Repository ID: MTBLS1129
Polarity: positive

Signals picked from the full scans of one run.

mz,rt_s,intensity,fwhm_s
632.682,169,2.3e3,2
709.620,169,3.8e3,2
695.036,169,3.2e3,2
709.369,169,2.8e3,3
439.165,170,4.8e3,3
241.995,170,2.5e3,8
476.306,170,1.5e4,2
481.262,170,6.9e3,2
282.907,170,3.4e3,9
302.194,171,3.0e3,4
645.319,171,2.7e3,2
147.035,171,2.4e3,46
568.798,171,3.1e3,2
379.538,171,3.1e3,3
619.999,171,2.4e3,2
590.304,172,3.0e3,3
218.974,172,2.6e3,16
538.528,172,1.3e4,2
538.281,172,1.2e4,2
594.614,172,9.4e3,2
433.942,172,7.6e3,2
434.192,172,7.2e3,3
717.367,172,4.1e3,3
539.028,172,3.9e3,2
590.899,172,2.4e3,2
578.252,172,9.0e3,3
847.898,172,8.1e3,2
539.786,172,2.7e3,4
245.914,172,2.3e3,13
279.092,172,7.1e3,30
501.602,172,4.5e3,3
256.954,172,2.5e3,7
552.784,172,2.2e3,2
520.804,173,1.0e4,3
261.038,173,3.3e3,3
516.313,173,7.6e3,2
625.343,173,2.8e3,2
577.552,173,2.5e3,2
461.750,174,2.7e3,3
835.608,174,2.2e3,2
681.380,174,3.2e3,3
525.289,174,4.7e3,2
462.748,174,2.9e3,2
520.332,175,9.6e3,2
564.232,175,5.0e3,2
462.741,175,2.5e3,2
224.075,175,3.0e3,2
236.073,175,2.5e3,7
572.812,175,2.9e3,2
471.258,175,2.4e3,2
441.181,176,1.3e4,2
463.166,176,5.2e3,2
443.180,176,4.2e3,2
558.807,176,2.9e3,2
564.322,176,5.1e3,2
301.076,176,2.4e3,29
506.507,177,3.1e3,3
506.757,177,3.0e3,3
256.951,177,2.5e3,7
554.066,177,5.5e3,2
599.838,177,4.9e3,2
553.818,177,4.0e3,3
124.041,177,2.2e3,6
274.965,177,3.1e3,3
738.085,177,2.8e3,2
600.350,178,3.5e3,3
186.035,178,2.7e3,120
239.966,178,8.6e3,49
564.358,178,6.2e3,2
276.126,179,8.2e3,2
374.228,179,3.8e3,2
360.212,179,2.2e3,3
454.740,179,2.2e3,2
612.328,179,5.9e3,2
459.479,179,4.1e3,2
666.348,179,2.7e3,2
427.189,179,2.3e3,3
666.544,179,2.3e3,3
459.230,180,4.1e3,3
563.169,180,2.4e3,3
183.186,180,3.0e3,2
577.186,180,8.6e3,3
265.223,180,6.9e3,2
702.700,180,4.7e3,2
616.666,180,4.3e3,3
783.358,181,5.8e3,3
198.942,181,1.5e4,1
280.098,181,6.4e3,2
361.869,181,2.7e3,2
165.981,181,2.5e3,3
501.601,181,4.8e3,3
496.282,181,4.2e3,3
563.538,181,4.1e3,2
563.285,181,3.4e3,2
617.589,181,2.5e3,2
751.043,181,2.4e3,2
556.327,181,2.4e3,3
255.945,182,1.8e4,16
652.025,182,1.1e4,3
266.214,182,2.8e3,2
664.676,182,2.3e3,1
535.554,182,7.9e3,3
608.387,182,3.7e3,2
199.188,182,3.6e3,135
522.906,182,2.4e3,2
256.954,183,2.6e3,10
646.843,183,6.6e3,2
418.728,183,5.2e3,2
478.294,184,2.6e3,2
360.213,184,2.6e3,2
539.790,184,2.7e3,3
520.269,184,2.7e3,2
502.774,184,5.1e3,2
540.038,184,3.2e3,2
218.974,185,2.8e3,59
408.210,185,2.7e3,2
491.732,185,6.3e3,2
582.287,185,2.9e3,2
834.977,185,6.4e3,3
569.639,185,5.3e3,3
427.481,185,4.1e3,3
427.732,185,3.7e3,3
129.979,185,2.9e3,66
652.411,185,2.9e3,2
457.177,185,2.9e3,2
145.001,185,2.4e3,17
271.920,185,2.5e3,4
326.067,186,2.8e3,3
611.829,186,2.4e3,2
411.169,186,1.2e4,2
808.443,186,3.6e3,3
433.151,186,2.6e3,2
539.298,186,8.8e3,2
745.313,187,7.4e3,3
491.882,187,3.9e3,2
373.161,187,2.7e3,2
552.307,187,6.2e3,2
451.219,187,4.6e3,2
509.859,187,4.5e3,3
484.565,187,4.4e3,2
737.325,187,4.1e3,3
754.368,187,3.0e3,2
764.285,187,2.9e3,2
633.823,187,6.0e3,3
585.839,187,4.7e3,2
470.760,187,3.0e3,2
167.548,187,2.8e3,67
536.056,187,2.5e3,2
535.808,187,2.4e3,3
614.359,187,2.3e3,3
422.551,188,9.9e3,2
435.198,188,3.5e3,3
513.812,188,3.1e3,3
655.888,188,3.0e3,2
506.523,188,2.2e3,3
367.111,188,5.4e3,3
913.426,188,4.4e3,3
913.219,188,4.0e3,3
913.826,188,2.8e3,2
913.625,188,4.6e3,2
273.166,189,1.5e4,3
359.142,189,5.7e3,2
692.867,189,3.7e3,2
752.887,189,2.8e3,3
377.251,189,2.8e3,2
752.639,189,2.5e3,2
724.340,189,2.4e3,2
217.107,189,6.2e3,3
432.746,189,6.0e3,3
239.088,190,1.7e4,3
520.769,190,3.5e3,2
173.079,190,2.9e3,3
229.142,190,8.9e3,3
377.685,190,5.1e3,2
572.834,190,4.5e3,2
521.020,190,3.0e3,2
665.974,190,2.3e3,2
277.066,190,2.2e3,2
358.712,190,1.4e4,2
716.422,190,7.4e3,2
204.105,190,6.8e3,2
460.253,190,2.6e3,2
301.070,190,2.5e3,3
154.004,190,2.2e3,73
241.105,191,1.2e4,2
464.285,191,3.0e3,1
761.377,191,2.2e3,4
255.945,191,1.7e4,34
229.139,191,8.4e3,3
177.953,191,3.1e3,57
495.683,191,2.7e3,2
188.068,191,2.4e3,5
952.413,191,2.3e3,3
304.210,192,6.3e3,2
271.913,192,2.4e3,3
245.914,192,2.4e3,4
286.227,192,1.9e4,2
710.497,192,2.6e3,4
799.062,192,2.5e3,2
799.179,192,2.5e3,3
430.242,193,1.3e4,2
272.933,193,9.0e3,65
913.212,193,2.5e3,3
301.076,193,2.3e3,12
799.192,193,2.2e3,3
271.117,193,3.8e3,3
236.999,193,3.0e3,32
173.929,193,3.0e3,81
769.866,193,2.8e3,3
741.358,193,2.2e3,3
282.903,194,3.4e3,3
257.975,194,6.4e3,17
282.907,194,3.8e3,17
633.336,196,3.7e3,3
427.884,196,2.7e3,2
259.199,196,1.0e4,3
622.350,196,9.3e3,2
601.222,196,5.2e3,2
641.324,196,3.9e3,2
738.700,196,2.8e3,3
738.368,197,6.4e3,3
903.955,197,3.0e3,3
553.782,197,1.6e4,3
553.532,197,1.4e4,3
737.702,197,8.1e3,3
554.280,197,5.1e3,3
203.063,197,6.9e3,4
169.046,197,4.8e3,52
274.965,197,3.3e3,21
256.168,197,2.7e3,2
793.428,197,2.4e3,3
315.076,198,4.1e3,2
406.651,198,3.4e3,3
736.882,198,2.5e3,2
257.979,199,6.1e3,2
285.131,199,9.9e3,2
712.011,199,1.2e4,3
659.828,199,1.1e4,4
905.916,199,1.0e4,4
952.855,199,9.6e3,5
906.099,199,7.7e3,4
659.982,199,6.9e3,4
857.877,199,6.4e3,3
369.145,199,3.4e3,2
623.134,199,3.3e3,2
282.903,199,3.2e3,6
933.800,199,2.9e3,3
831.018,199,2.7e3,2
780.163,199,2.7e3,2
623.259,199,2.6e3,2
707.141,199,2.3e3,2
939.850,200,1.8e4,4
779.795,200,1.6e4,2
651.132,200,1.5e4,4
952.523,200,1.5e4,4
952.633,200,1.4e4,4
766.856,200,1.4e4,3
939.741,200,1.4e4,4
952.410,200,1.2e4,3
830.677,200,1.2e4,5
185.114,200,1.1e4,2
779.977,200,7.6e3,2
996.516,200,6.0e3,4
705.645,200,6.0e3,3
906.283,200,5.5e3,3
952.968,200,5.4e3,4
247.083,200,3.6e3,1
713.948,200,3.6e3,4
944.181,200,3.4e3,4
944.068,200,3.4e3,4
861.269,200,3.3e3,4
956.847,200,2.7e3,5
943.956,200,2.7e3,3
955.076,200,2.3e3,3
245.917,200,2.3e3,2
651.056,200,1.9e4,5
714.896,200,1.6e4,4
651.209,200,1.2e4,5
940.184,200,1.2e4,4
769.614,200,1.1e4,4
712.152,200,1.0e4,4
272.933,200,8.2e3,7
940.293,200,7.9e3,4
715.070,200,6.6e3,3
712.294,200,6.5e3,3
769.795,200,5.0e3,3
651.363,200,4.3e3,4
849.966,200,3.9e3,3
772.873,200,3.9e3,2
604.623,200,3.5e3,2
713.840,200,3.3e3,3
848.269,200,3.3e3,4
956.958,200,2.5e3,4
859.769,200,2.3e3,4
713.723,200,2.3e3,5
939.962,200,1.7e4,4
705.474,200,1.6e4,5
664.746,200,5.9e3,3
849.761,200,5.0e3,3
664.875,200,4.6e3,3
712.369,200,4.5e3,6
940.521,200,3.0e3,4
650.980,201,1.8e4,4
830.843,201,7.1e3,4
767.008,201,7.1e3,3
651.286,201,6.3e3,3
895.822,201,5.0e3,2
746.355,201,3.5e3,2
780.073,201,3.3e3,3
726.400,201,3.1e3,2
545.056,201,2.6e3,2
544.805,201,2.4e3,2
240.150,201,1.4e4,2
895.621,201,5.9e3,2
746.525,201,5.0e3,2
895.419,201,3.8e3,2
956.731,201,2.6e3,2
944.400,201,2.5e3,5
527.705,201,5.6e3,2
896.020,201,3.2e3,2
746.860,201,2.9e3,2
759.560,201,2.7e3,2
703.269,202,8.9e3,2
690.622,202,7.4e3,2
527.960,202,5.3e3,2
942.395,202,1.1e4,2
594.296,202,1.0e4,3
257.135,202,2.4e3,3
274.968,202,2.4e3,3
704.595,202,2.3e3,3
594.550,202,1.2e4,3
641.250,202,4.9e3,2
792.060,202,4.9e3,3
610.542,202,3.9e3,3
820.397,202,2.4e3,2
508.954,203,3.5e3,2
610.743,203,3.5e3,3
610.341,203,2.5e3,2
341.131,203,2.5e3,2
610.942,203,2.4e3,2
910.777,203,2.3e3,3
950.953,203,2.5e3,4
725.564,203,2.6e3,3
950.836,203,2.4e3,5
726.664,203,2.3e3,3
830.354,204,4.2e3,3
726.915,204,3.0e3,2
755.054,204,2.8e3,3
906.457,204,2.3e3,6
991.565,204,1.9e4,4
991.693,204,1.0e4,3
526.128,204,5.4e3,2
997.437,204,4.5e3,5
881.668,204,3.8e3,3
532.143,204,3.1e3,3
463.143,204,1.8e4,3
509.139,204,1.8e4,3
881.339,204,1.8e4,5
881.118,204,1.7e4,2
855.376,204,1.6e4,2
881.449,204,1.3e4,3
377.184,204,1.2e4,3
933.357,204,1.1e4,4
126.128,204,1.0e4,3
389.210,204,5.9e3,3
835.111,204,4.3e3,3
335.175,204,2.6e3,2
664.753,204,2.5e3,3
880.114,205,4.4e3,3
880.284,205,4.2e3,5
938.705,205,2.6e3,2
744.675,205,2.4e3,2
431.196,205,6.3e3,4
922.506,205,2.5e3,3
835.268,205,2.2e3,3
203.064,206,6.6e3,3
401.153,207,9.4e3,2
433.154,207,1.8e4,2
873.950,207,3.5e3,3
282.903,207,3.1e3,4
616.101,207,3.6e3,3
769.873,207,2.4e3,3
615.700,208,5.8e3,3
615.902,208,5.6e3,3
615.499,208,3.3e3,3
835.153,208,5.5e3,4
769.695,208,4.8e3,2
769.438,208,4.6e3,2
724.006,208,3.2e3,3
703.579,208,2.5e3,5
678.689,208,2.4e3,2
272.933,209,8.1e3,7
835.002,209,6.9e3,4
723.864,209,5.8e3,4
775.574,209,5.3e3,3
229.143,209,3.4e3,5
834.606,209,2.7e3,3
623.344,209,2.5e3,2
345.125,209,1.6e4,2
367.108,209,1.3e4,3
